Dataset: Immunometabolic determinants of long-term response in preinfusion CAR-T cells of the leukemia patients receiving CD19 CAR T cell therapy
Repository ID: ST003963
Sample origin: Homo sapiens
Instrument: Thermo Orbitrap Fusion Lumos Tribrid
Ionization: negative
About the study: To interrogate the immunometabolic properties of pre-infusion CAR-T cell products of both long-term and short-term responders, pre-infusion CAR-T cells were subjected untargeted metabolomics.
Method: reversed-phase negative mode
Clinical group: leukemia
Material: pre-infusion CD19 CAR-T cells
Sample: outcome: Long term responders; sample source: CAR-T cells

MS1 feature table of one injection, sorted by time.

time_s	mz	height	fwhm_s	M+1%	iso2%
90	311.0557	6.5e4	5	-	-
90	261.0127	6.4e4	5	-	-
90	462.1618	5.8e4	4	-	-
90	217.0226	5.8e4	3	-	-
90	180.0574	5.8e4	4	-	-
90	336.1309	5.4e4	5	-	-
90	408.9627	5.3e4	5	-	-
90	105.9360	5.3e4	4	-	-
90	337.0322	5.2e4	6	-	-
91	248.9871	1.6e5	5	-	-
91	250.9840	1.1e5	5	-	-
91	252.0742	5.5e4	3	-	-
91	389.0037	5.2e4	6	-	-
91	482.1026	2.8e5	3	18	-
91	100.9337	1.4e5	7	-	-
91	216.8538	9.9e4	16	-	-
91	137.8993	7.6e4	20	-	-
91	162.8938	6.9e4	22	-	-
91	504.0832	5.8e4	4	-	-
91	124.8914	5.2e4	16	-	-
91	340.9750	5.0e4	6	-	-
92	115.9209	3.1e5	7	-	-
92	144.9236	1.9e5	9	-	-
92	132.9236	1.1e5	7	-	-
92	135.9022	2.3e5	7	-	-
92	173.9264	1.1e5	14	-	-
92	129.9365	8.7e4	6	-	-
93	219.8627	1.1e5	4	-	-
93	163.8977	9.3e4	5	-	-
93	221.8424	6.8e4	5	-	-
94	114.9341	2.6e5	10	-	-
94	241.8922	2.4e5	6	-	-
94	227.8945	2.2e5	6	-	-
94	163.8471	1.4e5	3	-	-
94	161.8501	1.4e5	3	-	-
94	219.8457	9.4e4	5	-	-
94	231.8634	8.5e4	6	-	-
94	193.8160	8.1e4	4	-	-
94	198.9373	7.8e4	7	-	-
94	179.8416	7.3e4	5	-	-
94	177.8451	7.3e4	4	-	-
94	203.8430	5.8e4	3	-	-
94	181.8380	5.0e4	4	-	-
94	352.8538	1.5e5	6	-	-
94	174.9563	1.3e5	16	-	-
94	420.8415	7.6e4	6	-	-
94	342.8253	7.0e4	6	-	-
94	201.8035	6.0e4	7	-	-
94	136.8947	5.2e4	6	-	-
95	283.8561	3.0e5	3	-	-
95	277.8213	2.7e5	3	-	-
95	285.8531	1.9e5	3	-	-
95	261.8511	1.6e5	6	-	-
95	231.8849	1.3e5	4	-	-
95	180.9733	8.5e4	6	-	-
95	255.8610	7.5e4	3	-	-
95	116.0355	7.3e4	179	-	-
95	213.9186	6.0e4	3	-	-
95	257.8577	5.8e4	6	-	-
95	371.9011	5.0e4	5	-	-
95	226.9786	3.9e5	3	-	-
95	351.8435	3.4e5	3	-	-
95	353.8405	2.0e5	3	-	-
95	309.9012	1.6e5	3	-	-
95	540.0544	1.4e5	3	-	-
95	808.3128	1.4e5	21	-	-
95	202.1024	1.3e5	11	-	-
95	303.9138	9.5e4	5	-	-
95	293.8849	6.8e4	4	-	-
95	333.8777	6.5e4	3	-	-
95	361.8727	6.4e4	3	36	-
95	580.9483	5.9e4	2	-	-
95	197.9639	5.1e4	6	-	-
96	512.9605	2.3e5	3	24	-
96	434.9443	2.2e5	3	-	-
96	460.0493	1.1e5	3	-	-
96	435.9517	1.1e5	3	-	-
96	502.9320	9.7e4	4	-	-
96	470.9210	9.1e4	3	-	-
96	436.9408	7.6e4	3	-	-
96	472.9182	5.1e4	2	-	-
96	715.1020	3.9e5	3	22	-
96	466.0149	3.3e5	3	9	-
96	444.0331	3.1e5	3	-	-
96	482.0312	2.1e5	3	-	-
96	485.9740	1.8e5	3	-	-
96	356.0897	1.4e5	3	-	-
96	212.9108	1.4e5	6	-	-
96	746.0318	1.0e5	2	-	-
96	368.0381	9.6e4	3	-	-
96	436.0257	8.3e4	3	-	-
96	472.0026	7.7e4	3	-	-
96	496.9448	7.4e4	5	-	-
96	437.9511	6.8e4	3	-	-
96	431.0336	6.0e4	3	-	-
96	443.9866	6.0e4	3	-	-
96	436.0521	5.2e4	4	-	-
96	442.9776	5.1e4	2	-	-
97	709.1148	1.6e5	2	-	-
97	460.9685	5.6e4	4	-	-
97	731.0970	5.0e4	2	-	-
97	202.0550	3.9e5	3	-	-
97	201.6857	2.4e5	7	-	-
97	461.9761	1.4e5	4	22	19
97	167.0214	7.4e4	3	-	-
97	202.4718	6.3e4	6	-	-
99	384.0332	2.8e5	4	9	-
99	202.0962	2.4e5	7	-	-
99	446.9653	1.8e5	4	13	-
99	458.0702	1.3e5	4	-	-
99	488.9996	1.3e5	3	23	-
99	201.6815	1.1e5	8	-	-
99	445.9573	1.0e5	6	-	-
99	588.0757	9.8e4	5	21	-
99	367.9428	7.6e4	7	-	-
99	489.9838	7.5e4	3	-	-
99	435.9295	6.7e4	6	-	-
99	445.0173	6.3e4	3	-	-
99	404.9991	6.2e4	3	-	-
99	504.9949	5.8e4	3	-	-
99	224.9996	5.3e4	5	-	-
99	510.9813	5.0e4	4	-	-
99	146.9833	3.1e5	7	-	-
99	188.9496	2.6e5	9	-	-
99	178.9207	2.0e5	8	-	-
99	208.9831	1.8e5	8	-	-
99	239.9131	1.6e5	9	-	-
99	259.8719	1.1e5	9	-	-
99	568.9658	1.0e5	6	-	-
99	232.9755	9.5e4	3	-	-
99	228.9424	9.4e4	8	-	-
99	225.9154	9.2e4	10	-	-
99	148.9803	9.1e4	8	-	-
99	116.9326	8.0e4	31	-	-
99	187.9781	7.5e4	4	-	-
99	189.9575	7.3e4	11	-	-
99	180.9175	6.9e4	5	-	-
99	190.9498	6.6e4	9	-	-
99	218.9822	5.9e4	10	-	-
99	229.9724	5.7e4	5	-	-
99	229.9528	5.4e4	9	-	-
99	422.8959	5.2e4	7	-	-
100	223.9182	2.2e5	9	-	-
100	202.0568	1.9e5	6	-	-
100	144.9596	1.2e5	9	-	-
100	202.0459	1.1e5	9	-	-
100	132.8681	7.6e4	46	-	-
101	159.8603	3.2e5	12	-	-
101	257.8194	1.4e5	10	-	-
101	122.8943	1.3e5	12	-	-
101	217.8833	8.0e4	9	-	-
101	121.0297	7.8e4	95	-	-
102	131.0352	9.5e4	58	-	-
102	259.8163	5.6e4	9	-	-
103	127.8704	3.8e5	9	-	-
103	118.9270	1.8e5	16	-	-
103	255.8224	1.5e5	9	-	-
103	350.8749	7.3e4	9	-	-
103	169.8997	6.5e4	8	-	-
103	141.9127	6.3e4	10	-	-
103	129.8674	5.4e4	19	-	-
103	211.8939	5.1e4	8	-	-
103	418.8623	5.0e4	8	-	-
104	173.9629	6.3e4	8	-	-
104	243.9682	2.5e5	8	-	-
105	112.9992	2.6e5	9	-	-
105	111.0202	1.2e5	54	-	-
106	112.9993	2.6e5	9	-	-
106	115.9208	1.9e5	4	-	-
107	202.0579	1.6e5	10	-	-
107	308.0726	6.0e4	12	-	-
111	115.9208	2.2e5	3	-	-
111	233.9310	1.6e5	18	-	-
111	384.0331	9.0e4	5	-	-
111	342.8252	8.5e4	11	-	-
111	101.9411	6.1e4	19	-	-
111	126.8811	5.2e4	19	-	-
111	209.8335	3.8e5	11	-	-
111	241.8922	2.4e5	18	-	-
111	135.9022	2.3e5	19	-	-
111	197.9034	2.2e5	16	-	-
111	261.8511	2.2e5	17	-	-
111	227.8945	2.1e5	15	-	-
111	307.8562	1.4e5	13	-	-
111	129.9365	1.2e5	14	11	-
111	161.8501	1.2e5	11	-	-
111	163.8471	1.1e5	11	-	-
111	119.9076	1.1e5	11	-	-
111	239.9031	9.6e4	13	-	-
111	100.9337	9.5e4	20	-	-
111	219.8626	9.3e4	11	-	-
111	192.9293	9.3e4	19	-	-
111	202.0486	7.8e4	3	-	-
111	146.9236	7.7e4	20	-	-
111	147.0301	7.5e4	11	-	-
111	199.9004	7.0e4	15	-	-
111	461.9763	6.7e4	5	18	-
111	309.8567	6.7e4	10	-	-
111	179.9364	6.4e4	18	-	-
111	102.9489	6.3e4	18	-	-
111	189.8706	6.2e4	12	-	-
111	203.8431	5.8e4	11	-	-
112	352.8540	2.8e5	14	8	-
112	173.9264	1.4e5	16	-	-
112	420.8415	1.2e5	11	-	-
112	163.8977	1.0e5	12	-	-
112	187.8738	9.1e4	11	-	-
112	229.8745	6.4e4	11	-	-
112	221.8424	5.4e4	18	-	-
112	213.8732	5.3e4	11	-	-
113	202.0611	2.2e5	3	-	-
115	328.0588	2.0e5	12	-	-
115	358.9884	1.3e5	11	31	-
115	446.9651	8.6e4	6	21	21
115	112.9994	2.5e5	3	-	-
115	369.0221	1.8e5	6	9	-
115	118.9269	1.3e5	5	-	-
115	363.0354	1.3e5	5	13	-
115	127.0152	1.2e5	12	-	-
115	201.6832	1.1e5	4	-	-
115	540.0548	1.0e5	8	22	-
115	445.9572	9.8e4	6	-	-
115	662.1034	5.6e4	7	32	-
115	272.0890	5.5e4	12	-	-
116	219.8456	9.1e4	18	-	-
117	115.9209	2.3e5	5	-	-
117	114.0273	2.2e5	2	-	-
117	294.9647	1.7e5	14	-	-
117	112.0152	1.7e5	2	-	-
117	438.8852	1.4e5	3	21	-
117	350.9051	7.5e4	3	-	-
117	555.0413	7.1e4	3	-	-
117	274.9861	6.0e4	13	-	-
118	202.0963	2.8e5	5	-	-
118	518.9030	2.3e5	11	-	-
118	393.8878	2.0e5	14	-	-
118	487.9736	2.0e5	11	35	-
118	265.9674	1.5e5	13	-	-
118	319.9105	1.1e5	11	-	-
118	202.1058	1.0e5	6	-	-
118	132.0384	1.0e5	2	-	-
118	271.9546	9.1e4	14	-	-
118	596.0047	8.9e4	3	-	-
118	201.3519	7.4e4	3	-	-
118	202.8094	7.3e4	7	-	-
118	321.9076	6.6e4	3	-	-
118	383.8591	5.3e4	13	-	-
118	294.9703	3.9e5	4	-	-
118	176.0286	1.4e5	10	-	-
118	263.0329	1.4e5	11	-	-
118	202.4728	1.1e5	3	-	-
118	543.0930	9.7e4	3	-	-
118	541.9867	9.5e4	4	38	-
118	136.8921	9.1e4	15	-	-
118	563.9685	7.8e4	4	40	-
118	207.0506	6.4e4	322	-	-
118	372.4394	5.1e4	6	-	-
119	435.0620	3.6e5	5	10	-
119	442.0146	2.9e5	4	10	-
119	217.0272	2.7e5	11	-	-
119	177.0349	2.5e5	10	-	-
119	247.9569	2.5e5	11	20	-
119	134.8950	2.4e5	12	-	-
119	662.0447	2.3e5	4	31	-
119	201.6860	1.9e5	4	-	-
119	447.0178	1.9e5	4	-	-
119	692.9740	1.7e5	4	48	23
119	684.0262	1.4e5	4	45	-
119	497.9272	1.3e5	10	-	-
119	543.9352	1.2e5	4	21	-
119	189.9809	1.1e5	5	-	-
119	202.1025	1.1e5	6	-	-
119	714.9563	1.1e5	4	-	-
119	400.0196	9.8e4	4	-	-
119	470.4657	9.7e4	4	54	-
119	513.0054	9.0e4	4	-	-
119	204.9740	8.7e4	12	-	-
119	631.1145	8.2e4	4	-	-
119	499.9294	8.1e4	10	-	-
119	469.0000	7.8e4	5	-	-
119	201.0718	6.5e4	5	-	-
119	440.0153	6.3e4	4	-	-
119	463.9961	6.0e4	5	-	-
119	194.6714	5.7e4	3	-	-
119	449.0133	5.6e4	3	-	-
119	640.0622	5.2e4	3	-	-
119	481.4565	5.2e4	4	88	-
119	151.0555	1.5e5	10	-	-
119	144.9906	1.3e5	4	-	-
119	292.0135	1.2e5	5	-	-
119	161.9929	1.1e5	13	-	-
119	266.0343	5.9e4	4	-	-
120	443.0033	2.1e5	4	-	-
120	159.9772	1.1e5	12	-	-
120	412.0737	8.6e4	4	-	-
120	103.9205	7.3e4	14	-	-
120	133.0449	6.4e4	6	-	-
120	248.9647	6.1e4	11	-	-
120	422.0018	6.1e4	4	-	-
120	106.9440	5.7e4	11	-	-
120	451.9851	5.6e4	3	-	-
121	249.9725	3.6e5	13	-	-
121	316.9527	2.7e5	12	-	-
121	165.9877	2.6e5	12	-	-
121	291.9673	2.5e5	12	-	-
121	111.0091	2.4e5	10	-	-
121	409.0550	2.4e5	4	15	-
121	115.9211	2.3e5	6	7	-
121	345.9342	2.3e5	13	-	-
121	202.0995	2.3e5	3	-	-
121	202.0549	2.2e5	13	-	-
121	123.9468	2.2e5	9	-	-
121	285.9308	1.9e5	12	-	-
121	114.9344	1.8e5	9	-	-
121	202.4757	1.7e5	8	-	-
121	285.0149	1.6e5	13	-	-
121	461.9667	1.4e5	9	-	-
121	292.9563	1.3e5	11	-	-
121	118.9272	1.2e5	5	-	-
121	253.0041	1.1e5	12	-	-
121	277.9679	1.0e5	11	-	-
121	295.9670	8.9e4	13	-	-
121	239.9437	8.9e4	13	-	-
121	315.0046	8.3e4	12	-	-
121	594.8982	8.3e4	5	33	-
121	132.9237	8.1e4	59	-	-
121	184.9553	7.6e4	3	-	-
121	133.9978	7.5e4	13	-	-
121	519.9087	7.4e4	11	-	-
121	565.9167	7.2e4	5	26	-
121	187.9730	6.6e4	11	-	-
121	195.0651	6.5e4	6	-	-
121	279.9085	6.5e4	11	-	-
121	457.0443	6.3e4	10	-	-
121	492.8960	6.2e4	9	35	-
121	431.0369	5.8e4	7	-	-
121	336.9871	5.3e4	12	-	-
121	245.9460	5.3e4	5	-	-
121	149.9928	5.3e4	11	-	-
121	318.9530	5.1e4	12	-	-
121	494.9260	5.0e4	5	-	-
121	199.9427	7.2e4	3	-	-
121	201.3521	6.3e4	10	-	-
124	456.0102	2.8e5	3	21	7
124	115.9210	2.3e5	2	-	-
124	112.9996	2.2e5	5	-	-
124	195.0319	1.2e5	7	-	-
124	122.8945	1.1e5	18	-	-
124	532.8980	7.4e4	4	-	-
124	151.9639	6.3e4	13	-	-
124	467.9967	6.1e4	10	-	-
124	256.9726	5.5e4	10	-	-
124	133.0449	5.3e4	4	-	-
125	202.0962	3.5e5	5	-	-
125	202.0580	3.2e5	2	-	-
125	470.4654	5.8e4	4	-	-
125	284.9415	5.4e4	11	-	-
125	160.9850	5.3e4	12	-	-
125	337.9523	5.0e4	12	-	-
126	361.9502	2.4e5	14	-	-
126	123.9466	2.3e5	35	-	-
126	289.9681	1.6e5	12	-	-
126	202.4733	1.5e5	7	-	-
126	296.9706	7.0e4	11	-	-
126	402.9958	5.3e4	20	-	-
126	201.6829	1.2e5	11	40	-
126	349.8976	5.3e4	15	-	-
127	144.9237	1.6e5	60	-	-
127	100.9338	1.1e5	38	-	-
127	202.0480	1.0e5	6	-	-
127	153.8690	9.3e4	9	-	-
127	155.8662	5.2e4	5	-	-
128	255.8226	9.2e4	7	-	-
128	506.8725	7.8e4	9	-	-
129	257.8195	1.0e5	7	-	-
129	201.9990	6.1e4	3	-	-
129	125.8734	2.1e5	3	-	-
129	202.1024	8.5e4	9	-	-
129	219.8456	8.3e4	32	-	-
130	112.9994	2.5e5	7	-	-
131	135.9023	1.4e5	5	-	-
131	126.9052	1.0e5	6	-	-
131	163.8977	8.8e4	30	-	-
131	221.8425	5.2e4	31	-	-
131	160.8423	1.6e5	32	-	-
131	162.8394	1.5e5	32	-	-
133	115.0038	2.6e5	7	5	-
133	241.8922	1.5e5	31	-	-
133	180.8999	1.0e5	32	-	-
133	309.8567	6.2e4	30	-	-
133	170.8712	5.9e4	32	-	-
133	182.9913	5.1e4	8	-	-
133	199.8063	3.4e5	34	-	-
133	173.9264	1.6e5	32	-	-
133	129.9366	1.1e5	9	-	-
133	119.9077	8.1e4	30	-	-
133	163.8472	7.5e4	30	-	-
133	305.9318	6.2e4	8	-	-
133	179.9365	5.8e4	31	-	-
134	127.8704	1.8e5	7	-	-
